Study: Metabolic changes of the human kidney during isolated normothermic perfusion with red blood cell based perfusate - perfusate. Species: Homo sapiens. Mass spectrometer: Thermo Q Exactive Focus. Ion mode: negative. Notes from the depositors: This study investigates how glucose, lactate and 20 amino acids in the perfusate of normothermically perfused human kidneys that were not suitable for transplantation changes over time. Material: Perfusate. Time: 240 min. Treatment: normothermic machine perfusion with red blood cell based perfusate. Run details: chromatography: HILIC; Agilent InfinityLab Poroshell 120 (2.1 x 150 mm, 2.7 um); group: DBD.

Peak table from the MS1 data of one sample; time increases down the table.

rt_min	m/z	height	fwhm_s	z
1.56	368.081	1.4e5	14	-
1.56	235.973	1.1e5	17	-
1.56	332.083	8.9e4	19	-
1.56	236.039	8.4e4	16	-
1.56	117.019	5.0e4	16	-
1.57	247.990	9.8e4	11	-
1.57	83.025	4.7e4	12	-
1.57	214.047	4.3e4	12	-
1.57	159.869	3.9e4	12	-
1.57	131.010	3.7e4	9	-
1.57	156.944	3.6e4	23	-
1.58	123.902	2.2e5	20	-
1.58	121.039	1.0e5	27	-
1.58	304.078	5.1e4	9	-
1.58	123.027	4.6e4	12	-
1.58	145.098	4.3e4	11	-
1.58	169.025	4.2e4	10	-
1.58	127.897	3.9e4	21	-
1.58	224.803	3.7e4	13	-
1.58	142.996	3.7e4	12	-
1.58	111.000	3.2e4	23	-
1.58	235.953	4.8e4	12	-
1.58	147.004	4.5e4	16	-
1.59	125.900	8.3e4	15	-
1.59	143.915	3.1e4	15	-
1.60	181.009	7.4e4	14	-
1.60	147.946	5.4e4	12	-
1.60	164.056	4.2e4	17	-
1.60	143.035	4.1e4	19	-
1.60	157.872	1.6e5	14	-
1.60	244.897	4.2e4	6	-
1.60	247.892	3.3e4	3	-
1.60	124.040	3.1e4	16	-
1.60	189.861	3.0e4	6	-
1.61	92.034	1.6e5	31	-
1.61	211.058	3.3e4	10	-
1.62	241.119	7.4e4	13	-
1.62	173.072	6.7e4	46	-
1.62	178.051	6.5e4	5	-
1.62	113.097	5.0e4	4	-
1.62	90.028	3.2e4	17	-
1.62	201.821	3.9e4	10	-
1.62	232.979	3.7e4	15	-
1.62	357.173	3.6e4	4	-
1.62	268.166	3.6e4	3	-
1.63	171.023	2.0e5	20	-
1.63	416.156	6.4e4	3	-
1.63	359.180	3.9e4	3	-
1.63	169.849	3.8e4	10	-
1.63	141.092	3.6e4	11	-
1.63	250.047	3.3e4	3	-
1.63	269.129	2.9e4	2	-
1.63	187.051	2.6e5	5	1
1.63	129.019	2.1e5	21	-
1.63	180.813	1.5e5	12	-
1.63	185.045	7.1e4	12	-
1.63	123.989	7.1e4	18	-
1.63	222.764	5.3e4	6	-
1.63	224.763	4.2e4	5	-
1.63	253.964	3.3e4	3	-
1.63	217.003	3.0e4	11	-
1.63	199.824	2.9e4	5	-
1.63	95.025	2.9e4	8	-
1.64	176.817	2.0e5	13	-
1.64	105.019	5.7e4	32	-
1.64	127.040	4.7e4	17	-
1.65	115.004	2.5e5	10	-
1.65	103.040	1.8e5	18	-
1.65	159.102	1.1e5	20	-
1.65	101.981	3.6e4	14	-
1.65	300.094	3.5e4	15	-
1.65	169.017	2.7e5	27	-
1.65	156.991	2.5e5	21	-
1.65	113.022	1.3e5	15	-
1.65	137.035	1.1e5	17	-
1.65	428.103	8.6e4	15	-
1.65	142.917	8.3e4	13	-
1.65	131.071	8.2e4	21	-
1.65	223.020	6.0e4	14	-
1.65	180.999	4.8e4	14	-
1.65	173.037	3.6e4	4	-
1.65	283.078	3.0e4	9	-
1.66	127.001	2.4e5	17	-
1.66	114.019	3.8e4	14	-
1.67	101.024	1.3e5	19	-
1.67	143.021	6.4e4	19	-
1.67	88.040	3.4e4	19	-
1.68	143.991	4.1e4	12	-
1.68	135.047	6.2e4	17	-
1.69	360.115	8.1e4	19	-
1.69	217.878	6.5e4	5	-
1.69	254.961	3.2e4	14	-
1.69	219.875	3.2e4	5	-
1.70	144.866	3.3e4	6	-
1.71	190.859	1.7e5	5	-
1.71	192.856	1.3e5	5	-
1.72	214.022	7.3e4	15	-
1.72	215.781	3.0e4	7	-
1.73	200.859	3.0e4	7	-
1.74	220.873	1.1e5	5	-
1.74	213.784	4.4e4	7	-
1.74	346.034	3.3e4	5	-
1.74	287.082	5.6e4	4	-
1.74	344.037	4.9e4	7	-
1.74	230.869	3.5e4	6	-
1.75	115.004	2.2e5	10	-
1.75	178.844	1.3e5	7	-
1.75	235.808	7.8e4	5	-
1.75	195.851	4.7e4	6	-
1.75	193.854	2.1e5	7	-
1.75	180.842	1.4e5	9	-
1.75	233.811	6.6e4	5	-
1.75	237.804	4.0e4	6	-
1.75	253.964	3.6e4	7	-
1.76	136.863	1.5e5	19	-
1.77	143.868	5.4e4	7	-
1.77	407.033	4.7e4	11	-
1.77	145.865	3.0e4	6	-
1.78	169.834	1.6e5	12	-
1.79	167.837	1.3e5	12	-
1.79	171.831	9.9e4	11	-
1.79	125.900	5.0e4	7	-
1.79	174.861	4.4e4	7	-
1.79	243.135	3.6e4	21	-
1.79	208.934	3.1e4	11	-
1.80	229.119	7.1e4	10	-
1.80	209.949	3.7e4	9	-
1.80	173.037	3.7e4	6	-
1.81	178.859	4.1e4	9	-
1.81	180.859	6.4e4	7	-
1.81	153.992	4.0e4	23	-
1.81	191.108	4.0e4	42	-
1.81	206.792	3.9e4	9	-
1.81	210.786	3.8e4	9	-
1.81	176.858	3.5e4	9	-
1.82	177.860	4.4e4	8	-
1.82	163.008	3.8e4	24	-
1.83	118.005	4.1e4	24	-
1.84	153.868	1.4e5	7	-
1.84	111.020	1.0e5	148	-
1.84	319.152	3.9e4	20	-
1.84	192.077	3.8e4	12	-
1.84	307.942	3.3e4	7	-
1.84	147.056	3.0e4	27	-
1.84	333.131	3.0e4	16	-
1.85	138.890	1.2e5	8	-
1.85	208.789	5.5e4	9	-
1.85	141.924	4.7e4	75	-
1.85	180.078	4.6e4	21	-
1.85	150.075	3.5e4	46	-
1.86	155.865	9.0e4	7	-
1.86	163.896	7.7e4	11	-
1.86	186.077	7.0e4	18	-
1.86	261.822	3.6e4	5	-
1.87	248.973	1.5e5	38	-
1.87	210.088	1.2e5	14	-
1.87	208.921	7.4e4	8	-
1.87	165.894	6.9e4	12	-
1.87	209.129	3.0e4	8	-
1.87	134.080	2.9e4	16	-
1.88	131.061	3.5e4	17	-
1.89	121.944	1.7e5	18	-
1.89	214.859	3.7e4	7	-
1.89	279.960	3.3e4	7	-
1.89	266.957	2.9e4	6	-
1.89	256.994	8.3e4	11	-
1.89	199.035	7.6e4	11	-
1.89	197.038	7.1e4	10	-
1.89	201.906	4.9e4	11	-
1.89	99.972	4.8e4	11	-
1.90	217.854	6.0e4	9	-
1.90	258.991	3.7e4	12	-
1.90	101.970	3.6e4	10	-
1.90	216.854	2.7e5	12	-
1.90	336.071	1.1e5	9	-
1.90	254.997	5.7e4	11	-
1.90	133.923	4.8e4	7	-
1.90	174.951	4.0e4	9	-
1.90	338.067	3.9e4	10	-
1.90	162.940	2.9e4	4	-
1.91	131.944	2.4e5	8	-
1.91	207.102	9.9e4	4	-
1.91	150.002	3.0e4	38	-
1.92	124.984	1.3e5	11	-
1.92	128.950	1.1e5	7	-
1.92	257.096	9.7e4	6	-
1.92	177.905	4.1e4	16	-
1.92	157.976	3.6e4	32	-
1.92	156.001	2.3e5	7	-
1.92	113.926	1.1e5	8	-
1.92	183.097	6.0e4	46	-
1.92	250.054	5.1e4	5	-
1.92	201.983	4.7e4	15	-
1.92	176.884	4.6e4	10	-
1.92	280.070	4.1e4	11	-
1.93	97.965	1.3e5	12	-
1.93	230.013	4.1e4	5	-
1.93	201.017	3.6e4	5	-
1.94	172.958	1.9e5	8	-
1.94	174.887	1.4e5	10	-
